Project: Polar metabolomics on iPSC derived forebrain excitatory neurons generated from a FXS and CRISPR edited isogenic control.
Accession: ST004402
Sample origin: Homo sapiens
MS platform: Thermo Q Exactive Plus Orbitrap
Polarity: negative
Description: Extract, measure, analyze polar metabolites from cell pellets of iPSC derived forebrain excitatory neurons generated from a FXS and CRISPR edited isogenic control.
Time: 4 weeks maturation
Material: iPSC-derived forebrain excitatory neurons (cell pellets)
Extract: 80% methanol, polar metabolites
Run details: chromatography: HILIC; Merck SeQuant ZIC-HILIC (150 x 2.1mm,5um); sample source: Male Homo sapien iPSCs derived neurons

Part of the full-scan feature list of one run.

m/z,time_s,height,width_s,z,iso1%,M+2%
114.935,802,4.6e4,51,-,-,-
117.020,803,1.2e5,10,-,-,-
239.871,803,7.2e4,65,-,-,-
115.014,803,6.4e4,13,-,-,-
127.014,803,4.0e4,25,-,-,-
231.100,803,3.8e4,4,-,-,-
137.071,803,3.6e4,9,-,-,-
117.020,808,1.3e5,4,-,-,-
74.992,808,1.2e5,48,-,-,-
108.032,808,4.8e4,30,-,-,-
95.060,808,4.1e4,20,-,-,-
136.014,808,4.0e4,12,-,-,-
180.041,808,3.8e4,9,-,-,-
72.992,808,3.5e4,6,-,-,-
134.054,808,3.3e4,6,-,-,-
170.071,808,3.3e4,7,-,-,-
186.041,808,3.1e4,6,-,-,-
125.899,808,3.1e4,9,-,-,-
115.050,809,5.0e4,6,-,-,-
231.089,809,4.8e4,4,-,-,-
220.084,809,4.7e4,13,-,-,-
112.050,809,4.5e4,30,-,-,-
149.082,809,4.5e4,7,-,-,-
273.111,809,3.9e4,6,-,-,-
201.041,809,3.8e4,9,-,-,-
188.046,809,3.8e4,22,-,-,-
199.133,809,3.8e4,23,-,-,-
163.050,809,3.7e4,6,-,-,-
107.933,812,3.8e4,20,-,-,-
198.936,812,3.1e4,16,-,-,-
94.003,816,2.0e5,6,-,-,-
228.089,816,1.7e5,4,-,-,-
147.030,816,1.7e5,6,-,-,-
134.071,816,1.5e5,51,-,-,-
160.062,816,1.5e5,6,-,-,-
140.045,816,1.5e5,6,-,-,-
132.019,816,1.3e5,6,-,-,-
203.057,816,1.2e5,9,-,-,-
151.061,816,1.2e5,6,-,-,-
229.084,816,1.2e5,3,-,-,-
137.046,816,1.1e5,6,-,-,-
176.057,816,1.1e5,6,-,-,-
170.046,816,1.0e5,6,-,-,-
104.024,816,1.0e5,6,-,-,-
76.003,816,9.3e4,4,-,-,-
176.082,816,9.3e4,13,-,-,-
240.089,816,8.1e4,9,-,-,-
164.065,816,7.6e4,7,-,-,-
189.041,816,7.6e4,13,-,-,-
180.077,816,7.4e4,7,-,-,-
188.093,816,7.4e4,7,-,-,-
144.019,816,7.2e4,6,-,-,-
230.068,816,7.1e4,9,-,-,-
224.094,816,7.1e4,4,-,-,-
115.014,816,6.9e4,4,-,-,-
182.056,816,6.7e4,4,-,-,-
215.068,816,6.4e4,13,-,-,-
178.073,816,6.4e4,30,-,-,-
174.041,816,6.3e4,17,-,-,-
257.116,816,6.1e4,5,-,-,-
155.045,816,5.6e4,29,-,-,-
252.100,816,5.6e4,5,-,-,-
181.051,816,5.5e4,9,-,-,-
220.084,816,5.4e4,7,-,-,-
156.041,816,5.1e4,4,-,-,-
194.056,816,5.1e4,4,-,-,-
126.019,816,5.1e4,15,-,-,-
239.068,816,4.8e4,8,-,-,-
126.030,816,4.5e4,12,-,-,-
160.070,816,4.4e4,17,-,-,-
164.057,816,4.4e4,12,-,-,-
180.041,816,4.2e4,6,-,-,-
141.066,816,4.2e4,19,-,-,-
103.039,816,3.8e4,38,-,-,-
72.008,816,3.8e4,65,-,-,-
221.068,816,3.8e4,4,-,-,-
248.079,816,3.7e4,12,-,-,-
145.040,816,3.6e4,10,-,-,-
200.173,816,3.5e4,28,-,-,-
252.089,816,3.2e4,4,-,-,-
222.078,818,3.9e4,15,-,-,-
84.019,822,5.2e4,9,-,-,-
164.057,822,4.3e4,15,-,-,-
141.020,822,4.2e4,7,-,-,-
158.054,822,4.1e4,10,-,-,-
107.933,822,3.6e4,20,-,-,-
123.038,822,3.6e4,7,-,-,-
206.068,822,3.3e4,7,-,-,-
159.893,822,3.2e4,28,-,-,-
182.056,822,3.2e4,9,-,-,-
117.020,824,1.7e5,9,-,-,-
118.004,824,6.4e4,7,-,-,-
146.046,824,6.3e4,7,-,-,-
197.083,824,5.8e4,7,-,-,-
119.035,824,5.5e4,7,-,-,-
186.067,824,5.4e4,7,-,-,-
207.088,824,4.8e4,7,-,-,-
174.041,824,4.6e4,9,-,-,-
97.003,824,4.4e4,6,-,-,-
188.046,824,4.3e4,7,-,-,-
